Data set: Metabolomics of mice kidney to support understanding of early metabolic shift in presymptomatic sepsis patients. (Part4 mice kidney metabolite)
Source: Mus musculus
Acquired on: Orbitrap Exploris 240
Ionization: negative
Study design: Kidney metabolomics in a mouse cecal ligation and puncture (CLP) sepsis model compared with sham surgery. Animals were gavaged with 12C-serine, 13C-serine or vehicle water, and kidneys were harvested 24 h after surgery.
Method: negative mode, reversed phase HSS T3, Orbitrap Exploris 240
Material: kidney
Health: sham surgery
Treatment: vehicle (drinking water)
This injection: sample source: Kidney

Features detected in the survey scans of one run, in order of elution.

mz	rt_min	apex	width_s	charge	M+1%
236.093	6.98	4.6e5	3	-	-
344.219	6.98	4.4e5	5	1	15
758.384	6.98	2.9e5	3	1	40
867.458	6.98	2.5e5	3	1	47
364.188	6.98	2.4e5	4	-	-
472.260	6.98	2.4e5	3	1	39
349.150	6.98	2.3e5	3	-	-
242.140	6.98	2.1e5	3	-	-
435.225	6.98	2.0e5	3	-	-
549.218	6.98	1.5e5	3	-	-
406.235	6.98	1.4e5	7	1	19
471.202	6.98	1.3e5	3	-	-
391.199	6.98	9.8e4	3	-	-
717.410	6.98	9.2e4	3	-	-
458.212	6.98	8.9e4	9	-	-
646.356	6.98	7.6e4	2	-	-
481.229	6.98	7.4e4	4	-	-
756.524	6.99	1.8e5	3	1	44
446.208	6.99	1.2e5	3	-	-
934.028	6.99	9.5e4	4	1	55
752.335	7.00	5.0e5	3	2	76
685.487	7.00	4.8e5	3	-	-
378.217	7.00	3.5e5	3	1	20
74.025	7.00	3.3e5	3	-	-
676.317	7.00	2.9e5	3	-	-
334.177	7.00	2.7e5	3	-	-
399.261	7.00	2.4e5	4	1	21
405.235	7.00	2.3e5	3	-	-
127.076	7.00	1.9e5	3	-	-
726.405	7.00	1.5e5	3	-	-
303.135	7.00	1.5e5	3	-	-
318.192	7.00	1.5e5	3	-	-
240.085	7.00	1.5e5	3	-	-
199.043	7.00	1.3e5	3	-	-
272.023	7.00	1.2e5	3	-	-
587.341	7.00	1.2e5	3	-	-
394.180	7.00	1.1e5	3	-	-
401.221	7.00	9.4e4	3	-	-
658.379	7.00	9.1e4	3	-	-
317.020	7.00	8.9e4	3	-	-
889.465	7.00	8.7e4	3	-	-
503.310	7.00	7.9e4	3	-	-
196.025	7.00	7.3e4	3	-	-
410.227	7.00	6.6e4	4	-	-
350.151	7.02	2.2e5	3	-	-
429.272	7.02	2.0e5	3	-	-
244.985	7.02	2.0e5	4	-	-
657.822	7.02	2.0e5	3	2	62
562.291	7.02	1.8e5	3	-	-
770.368	7.02	1.7e5	3	2	79
529.249	7.02	1.6e5	3	1	15
543.315	7.02	1.3e5	3	-	-
451.233	7.02	1.1e5	4	-	-
180.989	7.02	1.1e5	5	-	-
583.310	7.02	1.1e5	3	-	-
625.394	7.02	1.0e5	3	-	-
103.040	7.02	9.1e4	4	-	-
111.082	7.02	8.8e4	3	-	-
189.077	7.02	6.8e4	3	-	-
503.179	7.03	4.8e5	3	1	19
425.163	7.03	4.0e5	3	-	-
389.186	7.03	3.8e5	3	-	-
443.288	7.03	3.8e5	3	1	23
452.182	7.03	2.4e5	3	-	-
415.256	7.03	1.6e5	3	-	-
435.192	7.03	1.6e5	3	-	-
595.347	7.03	1.2e5	3	-	-
600.287	7.03	1.1e5	2	-	-
629.363	7.03	7.8e4	3	-	-
700.353	7.03	7.7e4	3	-	-
229.108	7.03	7.6e4	3	-	-
519.208	7.03	7.4e4	3	-	-
461.262	7.03	7.2e4	3	-	-
204.067	7.04	3.1e5	3	-	-
660.808	7.04	2.5e5	3	2	68
408.214	7.04	1.4e5	3	-	-
601.300	7.04	1.2e5	3	-	-
486.294	7.04	1.1e5	3	-	-
261.134	7.04	1.1e5	3	-	-
439.293	7.04	8.6e4	4	-	-
476.200	7.04	8.2e4	3	-	-
398.185	7.04	7.8e4	3	-	-
488.205	7.05	1.5e5	3	-	-
303.102	7.05	8.8e4	3	-	-
410.189	7.05	7.7e4	3	-	-
255.052	7.05	6.4e4	6	-	-
822.405	7.06	3.7e5	3	1	46
217.108	7.06	3.5e5	3	1	9
812.376	7.06	2.1e5	3	1	57
479.201	7.06	2.1e5	3	1	27
890.390	7.06	1.4e5	3	1	37
686.842	7.06	1.4e5	3	2	73
839.394	7.06	1.3e5	3	-	-
157.087	7.06	9.8e4	3	-	-
835.379	7.06	7.5e4	3	-	-
376.224	7.07	1.8e5	7	-	-
463.220	7.07	1.7e5	3	-	-
392.183	7.07	1.3e5	3	-	-
364.188	7.07	8.1e4	3	-	-
864.428	7.07	7.3e4	3	-	-
